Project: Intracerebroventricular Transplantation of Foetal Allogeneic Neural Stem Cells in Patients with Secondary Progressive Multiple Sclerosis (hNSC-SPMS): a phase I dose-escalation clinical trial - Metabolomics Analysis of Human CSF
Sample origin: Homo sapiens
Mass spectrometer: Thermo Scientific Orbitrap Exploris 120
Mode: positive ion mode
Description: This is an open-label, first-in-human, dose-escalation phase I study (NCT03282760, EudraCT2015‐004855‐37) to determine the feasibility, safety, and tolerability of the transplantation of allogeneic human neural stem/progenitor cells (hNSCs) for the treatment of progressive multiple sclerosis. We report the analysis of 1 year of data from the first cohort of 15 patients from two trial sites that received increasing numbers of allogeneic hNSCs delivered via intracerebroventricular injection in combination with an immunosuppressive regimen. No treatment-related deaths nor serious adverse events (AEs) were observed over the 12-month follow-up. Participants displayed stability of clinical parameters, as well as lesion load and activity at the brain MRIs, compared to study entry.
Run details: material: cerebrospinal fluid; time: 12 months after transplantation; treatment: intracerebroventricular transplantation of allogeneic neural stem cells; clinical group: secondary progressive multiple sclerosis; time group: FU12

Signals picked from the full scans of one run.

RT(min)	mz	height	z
1.85	88.509	8.9e5	-
1.85	363.238	3.6e5	-
1.85	89.008	2.7e5	-
1.85	259.151	5.4e5	-
1.85	213.142	5.4e5	-
1.85	98.014	4.6e5	-
1.85	934.140	2.7e5	-
1.85	156.991	2.6e5	-
1.85	797.269	2.1e5	-
1.85	252.157	2.1e5	-
1.85	114.964	1.8e5	-
1.86	84.044	3.7e5	-
1.86	115.964	2.7e5	-
1.86	169.086	1.5e5	-
1.86	93.504	1.4e5	-
1.86	287.889	2.6e5	-
1.86	862.727	1.9e5	-
1.86	90.005	1.7e5	-
1.86	355.070	1.1e5	-
1.86	131.930	9.3e4	-
1.87	257.168	1.9e5	-
1.87	766.868	1.8e5	-
1.87	90.007	3.1e5	-
1.87	859.602	1.7e5	-
1.87	485.113	1.6e5	-
1.87	114.017	1.6e5	-
1.87	112.519	1.3e5	-
1.88	68.993	5.8e5	-
1.88	959.273	3.3e5	-
1.88	102.034	3.1e5	-
1.88	862.852	2.3e5	-
1.88	764.313	1.9e5	-
1.88	687.783	1.9e5	-
1.88	170.096	1.8e5	-
1.88	959.663	1.5e5	-
1.88	330.163	1.4e5	-
1.88	98.016	1.0e5	-
1.88	137.987	1.0e5	-
1.88	200.972	9.2e4	-
1.88	185.081	8.0e4	-
1.88	149.117	5.6e5	-
1.88	211.144	5.4e5	-
1.88	959.327	2.6e5	-
1.88	236.126	2.0e5	-
1.88	114.967	1.9e5	-
1.88	328.915	1.6e5	-
1.88	959.383	1.6e5	-
1.88	287.980	1.3e5	-
1.88	560.132	1.2e5	-
1.88	764.424	1.2e5	-
1.88	862.351	1.1e5	-
1.88	158.986	1.1e5	-
1.88	859.223	1.1e5	-
1.88	556.174	8.9e4	-
1.88	199.988	7.7e4	-
1.89	212.126	5.2e5	-
1.89	519.139	3.3e5	-
1.89	766.757	2.3e5	3
1.89	256.264	1.9e5	-
1.89	301.126	1.8e5	-
1.89	119.029	1.6e5	-
1.89	966.609	1.4e5	-
1.89	687.882	1.4e5	-
1.89	142.961	1.3e5	-
1.89	183.021	1.0e5	-
1.89	267.195	8.9e4	-
1.89	104.507	7.9e4	-
1.89	239.089	8.3e5	-
1.89	329.160	7.8e5	-
1.89	272.058	7.6e5	-
1.89	154.556	7.2e5	-
1.89	217.191	6.5e5	-
1.89	99.013	5.9e5	1
1.89	143.048	5.3e5	-
1.89	152.995	4.0e5	-
1.89	764.202	3.4e5	-
1.89	287.147	3.3e5	-
1.89	210.089	3.2e5	-
1.89	155.994	3.1e5	-
1.89	134.043	2.3e5	-
1.89	267.043	1.9e5	-
1.89	137.096	1.8e5	-
1.89	130.522	1.7e5	-
1.89	593.158	1.7e5	-
1.89	766.645	1.4e5	3
1.89	959.495	1.3e5	-
1.89	235.094	1.1e5	-
1.89	340.285	1.0e5	-
1.89	234.132	1.0e5	-
1.89	99.514	9.2e4	-
1.89	153.993	8.1e4	-
1.89	383.204	7.8e4	-
1.89	158.081	7.5e4	-
1.89	215.125	4.2e5	-
1.89	195.993	2.1e5	-
1.89	265.105	1.0e5	-
1.90	111.969	3.8e5	-
1.90	102.509	1.9e5	-
1.90	862.601	1.8e5	-
1.90	859.476	1.4e5	-
1.90	237.221	1.2e5	-
1.90	143.034	1.0e5	-
1.90	126.055	1.0e5	-
1.90	76.039	8.2e4	-
1.90	118.086	7.9e5	-
1.90	142.510	3.7e5	-
1.90	153.091	1.8e5	-
1.90	139.988	1.8e5	-
1.90	859.851	1.6e5	-
1.90	152.047	1.1e5	-
1.90	158.096	1.1e5	-
1.90	362.226	9.9e4	-
1.90	188.128	9.4e4	-
1.90	94.502	8.6e4	-
1.90	537.150	8.5e4	-
1.90	213.983	6.6e4	-
1.91	271.152	7.0e5	-
1.91	112.528	5.6e5	-
1.91	186.149	4.2e5	-
1.91	559.132	3.0e5	-
1.91	137.133	2.4e5	-
1.91	184.133	2.0e5	-
1.91	193.084	2.0e5	-
1.91	112.967	1.3e5	-
1.91	153.127	1.0e5	-
1.91	267.120	9.7e4	-
1.91	281.172	9.3e4	-
1.91	389.112	8.8e4	-
1.91	197.117	7.5e4	-
1.91	206.115	4.9e5	-
1.91	441.246	3.4e5	-
1.91	113.017	2.2e5	-
1.91	175.034	1.7e5	-
1.91	634.151	1.5e5	-
1.91	445.277	1.2e5	-
1.91	117.960	1.0e5	-
1.91	181.086	6.6e4	-
1.92	110.521	7.5e5	-
1.92	246.243	7.3e5	-
1.92	554.176	3.0e5	1
1.92	293.136	8.1e4	-
1.92	115.016	7.6e4	-
1.92	217.180	5.8e4	-
1.92	140.068	4.5e5	-
1.92	198.149	4.4e5	-
1.92	628.195	4.3e5	-
1.92	90.507	3.8e5	-
1.92	269.136	3.4e5	-
1.92	111.519	2.8e5	-
1.92	163.039	1.9e5	-
1.92	171.099	1.8e5	-
1.92	196.017	1.2e5	-
1.92	239.163	8.9e4	-
1.93	130.533	6.5e5	-
1.93	250.141	3.7e5	-
1.93	153.055	3.2e5	-
1.93	367.209	2.2e5	-
1.93	119.523	1.8e5	-
1.93	197.000	1.4e5	-
1.93	227.128	1.4e5	-
1.93	702.214	1.3e5	-
1.93	291.196	8.3e4	-
1.93	341.034	7.6e4	-
1.93	223.094	6.9e4	-
1.93	145.122	6.9e4	-
1.93	337.162	6.4e4	-
1.93	151.075	5.8e4	-
1.93	169.503	7.3e5	-
1.93	109.522	5.8e5	-
1.93	110.519	5.0e5	-
1.93	111.522	4.1e5	-
1.93	267.157	2.8e5	-
1.93	527.771	2.4e5	-
1.93	127.112	1.6e5	-
1.93	225.043	1.5e5	-
1.93	227.164	1.4e5	-
1.93	185.117	1.1e5	-
1.93	311.221	6.6e4	-
1.93	192.175	6.4e4	-
1.93	169.977	5.3e4	-
1.93	361.222	3.6e5	-
1.93	345.227	3.2e5	-
1.93	131.534	3.0e5	-
1.93	132.531	1.6e5	-
1.93	520.139	1.5e5	-
1.93	324.994	1.3e5	-
1.93	209.154	8.8e4	-
1.94	177.040	6.4e5	-
1.94	180.990	5.0e5	-
1.94	169.035	4.2e5	-
1.94	139.963	3.1e5	-
1.94	191.071	2.7e5	-
1.94	633.151	2.5e5	-
1.94	138.995	2.2e5	-
1.94	199.169	2.1e5	-
1.94	151.024	2.0e5	-
1.94	283.031	1.9e5	-
1.94	302.020	1.9e5	-
1.94	201.991	1.8e5	-
1.94	207.087	1.8e5	-
